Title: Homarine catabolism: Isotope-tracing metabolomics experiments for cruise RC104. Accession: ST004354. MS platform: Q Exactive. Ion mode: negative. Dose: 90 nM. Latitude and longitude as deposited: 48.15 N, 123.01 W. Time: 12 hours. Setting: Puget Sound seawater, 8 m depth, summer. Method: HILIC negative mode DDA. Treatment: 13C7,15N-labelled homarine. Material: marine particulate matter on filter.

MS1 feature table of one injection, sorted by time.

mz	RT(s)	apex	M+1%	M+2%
172.062	699	1.8e4	-	-
133.040	699	1.8e4	-	-
110.024	699	1.7e4	-	-
94.913	699	1.7e4	-	-
138.030	699	1.7e4	-	-
202.073	699	1.6e4	-	-
69.008	699	1.6e4	-	-
135.055	699	1.6e4	-	-
78.966	699	1.6e4	-	-
104.024	699	1.5e4	-	-
190.073	699	1.5e4	-	-
166.061	699	1.3e4	-	-
96.976	700	1.1e5	-	-
106.942	700	4.2e4	-	-
137.035	700	3.1e4	-	-
142.916	700	2.7e4	-	-
173.082	700	2.4e4	-	-
140.918	700	2.1e4	-	-
129.055	700	1.9e4	-	-
191.055	701	8.2e4	-	-
65.013	701	7.3e4	-	-
125.898	701	2.3e4	-	-
100.945	701	1.7e4	-	-
176.817	701	1.7e4	-	-
61.026	701	1.6e4	-	-
211.281	703	4.0e4	-	-
212.873	703	3.9e4	-	-
132.993	703	1.6e4	-	-
267.072	704	5.1e4	-	-
118.050	704	4.4e4	-	-
133.984	704	1.7e4	-	-
404.104	704	1.3e4	-	-
61.016	705	3.4e4	-	-
173.045	705	2.8e4	-	-
147.029	705	1.8e4	-	-
331.115	706	8.3e4	18	-
141.000	706	7.6e4	-	-
241.012	706	3.0e4	-	-
134.981	706	2.2e4	-	-
287.125	706	2.2e4	-	-
